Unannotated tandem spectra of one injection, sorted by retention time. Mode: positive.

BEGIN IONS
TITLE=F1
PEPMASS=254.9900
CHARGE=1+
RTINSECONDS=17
84.9598 6
123.0552 25
124.0393 6
158.9278 3
190.9437 3
190.9886 10
200.9729 21
204.9334 3
208.9549 49
209.9558 14
218.9838 100
231.9708 11
232.9281 9
232.9718 4
241.9996 7
250.9385 3
END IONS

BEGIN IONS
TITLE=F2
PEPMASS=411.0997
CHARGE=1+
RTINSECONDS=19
84.9599 5
97.0284 5
110.0713 8
143.0188 12
155.0191 9
161.0295 5
167.0190 6
173.0296 6
185.0291 11
203.0404 5
227.0404 15
231.0349 7
232.9286 7
245.0505 100
246.0522 23
263.0609 21
291.0559 23
292.0576 4
305.0712 26
306.0727 9
365.0768 4
411.0972 8
END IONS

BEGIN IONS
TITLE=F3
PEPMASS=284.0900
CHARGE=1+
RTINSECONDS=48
57.0703 11
70.0654 11
71.0858 7
81.0701 6
84.0808 11
86.0965 11
89.0600 9
101.0600 8
123.0802 6
123.0914 6
140.1071 8
152.0707 8
163.0748 8
165.0886 7
166.0329 8
175.0744 6
203.0826 7
221.0926 8
240.0653 9
242.0336 8
249.0861 9
284.0915 100
END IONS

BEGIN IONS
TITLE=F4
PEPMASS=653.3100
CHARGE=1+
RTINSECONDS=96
255.0738 14
403.2092 6
421.2198 100
422.2227 22
END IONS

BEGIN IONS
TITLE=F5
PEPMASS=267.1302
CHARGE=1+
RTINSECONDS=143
75.0265 4
161.0966 5
165.1024 100
166.1060 9
183.1132 5
189.1042 3
203.1065 4
207.1155 96
208.1190 12
221.1172 5
225.1239 27
234.1101 4
239.9658 5
245.0466 4
249.1096 12
END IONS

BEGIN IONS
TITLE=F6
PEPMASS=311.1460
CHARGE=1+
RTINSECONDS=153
81.0700 4
83.0857 4
93.0699 5
105.0699 3
110.0712 4
166.0864 5
186.1038 26
199.1116 7
229.1225 7
229.1577 5
247.1335 3
247.1700 4
259.1327 100
275.1279 7
293.1378 10
293.1730 4
311.1463 68
END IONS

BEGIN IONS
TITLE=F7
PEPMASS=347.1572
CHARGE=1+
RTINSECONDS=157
81.0701 1
85.0650 1
95.0855 2
102.0548 1
107.0859 1
119.0854 1
121.0647 3
133.1010 1
145.1015 1
148.0732 7
157.1009 1
159.1165 1
204.0632 36
205.0662 4
311.1978 2
329.2110 2
347.1578 100
END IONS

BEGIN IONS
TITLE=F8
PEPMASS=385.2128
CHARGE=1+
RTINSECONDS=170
55.0547 3
72.0811 41
83.0857 5
107.0491 16
121.0647 6
126.0913 8
140.0682 3
149.0598 19
164.0706 26
165.0742 4
180.1018 7
182.0812 47
183.0849 7
219.1496 6
220.1334 100
221.1365 15
237.1598 70
238.1631 10
261.1340 5
275.1637 9
385.2166 58
END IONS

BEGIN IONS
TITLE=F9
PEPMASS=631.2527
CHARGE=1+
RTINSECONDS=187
108.0444 6
156.0114 18
156.0769 17
245.1034 5
311.0801 100
312.0827 14
END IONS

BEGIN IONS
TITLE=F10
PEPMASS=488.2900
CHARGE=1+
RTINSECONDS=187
83.0856 4
109.1015 4
110.0714 8
121.1012 3
126.0916 5
148.0756 5
166.0862 7
178.0976 23
180.1022 7
184.1083 9
194.0813 4
196.1081 100
197.1111 8
301.1533 4
345.1447 60
346.1501 11
488.2910 21
END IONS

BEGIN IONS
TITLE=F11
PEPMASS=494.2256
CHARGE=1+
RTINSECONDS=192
81.0700 4
89.0598 3
95.0855 4
99.0807 3
107.0855 4
109.1010 5
121.1011 5
140.0684 3
146.0578 4
147.0659 9
180.1022 3
184.0731 5
189.1245 3
191.0550 4
202.0839 100
203.0874 11
206.0810 9
313.1512 5
325.1520 9
369.1423 7
494.2259 61
END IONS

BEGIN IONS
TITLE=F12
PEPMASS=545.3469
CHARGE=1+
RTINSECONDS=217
69.0338 4
105.0335 100
107.0492 42
127.0388 11
140.0680 9
231.0653 5
249.0757 6
267.0860 31
545.3458 30
END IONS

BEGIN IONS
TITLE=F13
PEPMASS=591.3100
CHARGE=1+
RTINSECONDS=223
83.0856 8
126.0915 7
140.0682 25
180.1025 14
273.1228 3
299.1386 58
299.1749 100
300.1407 10
300.1785 15
301.1419 9
344.1735 7
466.2338 50
467.2377 20
591.3168 31
END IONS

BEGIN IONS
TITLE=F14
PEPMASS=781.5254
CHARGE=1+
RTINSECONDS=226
140.0684 12
180.1019 16
327.7823 4
355.1873 6
372.8048 4
373.1972 69
373.2363 100
374.2005 11
374.2399 17
375.2159 6
430.2657 5
431.2764 74
432.2805 17
447.2419 4
448.2784 5
591.3314 4
713.6574 4
730.4153 4
END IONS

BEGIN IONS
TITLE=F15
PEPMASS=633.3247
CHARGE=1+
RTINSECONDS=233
148.0733 5
297.1567 10
315.1673 100
316.1709 16
341.1481 4
633.3259 11
END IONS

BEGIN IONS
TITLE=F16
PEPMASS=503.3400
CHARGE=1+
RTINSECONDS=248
69.0703 41
81.0701 92
93.0699 63
95.0856 85
105.0698 53
107.0856 77
109.0647 39
109.1014 95
119.0854 62
121.1012 100
123.0800 23
123.1171 37
125.0959 22
133.1009 59
135.0806 38
135.1167 49
139.0754 23
145.1014 58
147.1172 36
149.0964 44
159.1171 55
187.1477 39
END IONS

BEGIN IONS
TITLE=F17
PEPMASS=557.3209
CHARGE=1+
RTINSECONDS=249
108.0809 10
126.0914 4
150.0914 10
168.1020 100
169.1056 9
180.1020 19
182.0813 3
229.1224 9
247.1329 88
248.1361 12
265.1433 28
266.1467 4
275.1754 9
293.1855 70
294.1884 14
END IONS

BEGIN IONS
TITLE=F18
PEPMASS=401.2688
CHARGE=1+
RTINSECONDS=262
69.0703 25
81.0701 60
93.0700 27
95.0856 53
99.0805 44
107.0857 38
109.0649 76
109.1013 43
119.0857 37
121.1013 33
133.1011 33
135.1167 32
145.1013 27
147.1168 35
161.1325 32
165.0918 24
180.1018 34
365.2465 62
366.2506 28
383.2574 100
384.2601 29
401.2729 50
END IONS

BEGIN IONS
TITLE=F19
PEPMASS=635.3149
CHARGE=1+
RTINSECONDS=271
105.0336 8
140.0682 23
164.0472 19
180.1020 25
218.0582 6
224.0593 20
242.0721 4
331.1400 55
332.1418 8
343.1421 35
344.1443 7
349.1438 100
350.1485 17
367.1548 30
385.1433 10
456.2172 13
462.3234 10
510.2264 16
635.3173 16
END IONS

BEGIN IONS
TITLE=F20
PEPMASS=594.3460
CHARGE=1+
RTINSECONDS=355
180.1015 12
303.1692 5
309.3260 33
310.3091 100
311.3129 24
327.3369 20
328.3391 6
469.3287 23
470.3343 8
END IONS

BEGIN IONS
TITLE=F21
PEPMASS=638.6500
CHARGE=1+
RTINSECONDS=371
99.9811 6
143.9092 7
256.9586 8
309.3256 41
310.3087 100
311.3135 13
327.3372 38
385.1782 8
487.3847 7
579.0919 7
593.5960 30
END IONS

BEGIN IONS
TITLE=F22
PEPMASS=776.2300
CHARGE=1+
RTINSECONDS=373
73.0471 51
91.0574 100
149.0452 17
167.0557 34
223.0636 41
225.0430 31
239.0947 4
268.9785 12
281.0511 15
285.0094 50
297.0821 13
299.0605 75
300.0628 13
355.0701 99
356.0697 23
359.0284 57
360.0287 13
371.1006 33
372.1033 10
373.0779 10
429.0897 19
447.3496 5
END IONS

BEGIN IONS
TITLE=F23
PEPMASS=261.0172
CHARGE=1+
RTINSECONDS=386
83.0093 4
86.9775 4
111.0164 4
152.9838 9
170.9948 23
175.9999 48
178.9871 6
194.0109 100
238.0012 32
END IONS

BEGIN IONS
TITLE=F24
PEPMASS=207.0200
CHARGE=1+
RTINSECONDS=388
59.0497 6
73.0651 29
115.9641 100
133.9747 30
149.0712 6
156.9908 7
165.1135 13
165.9909 12
166.0976 9
184.0017 15
END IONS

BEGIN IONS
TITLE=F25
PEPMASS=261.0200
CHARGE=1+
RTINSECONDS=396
125.0824 3
152.9847 18
170.9954 19
176.0004 40
177.0046 4
194.0110 100
195.0140 5
217.0273 6
238.0005 35
239.0043 5
END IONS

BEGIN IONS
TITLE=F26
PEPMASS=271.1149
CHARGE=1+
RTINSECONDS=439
270.2808 13
270.3156 25
271.0617 7
271.1150 100
271.3187 6
END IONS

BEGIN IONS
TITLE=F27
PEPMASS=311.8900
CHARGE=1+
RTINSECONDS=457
64.9778 5
90.9767 100
91.9799 3
107.9666 13
158.9647 18
162.9979 5
END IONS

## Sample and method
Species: Rattus norvegicus
Acquired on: Q Exactive
Study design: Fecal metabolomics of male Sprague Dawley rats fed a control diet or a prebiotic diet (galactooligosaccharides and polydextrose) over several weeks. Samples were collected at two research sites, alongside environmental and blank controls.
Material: feces
Project: ONR RatStudy
Repository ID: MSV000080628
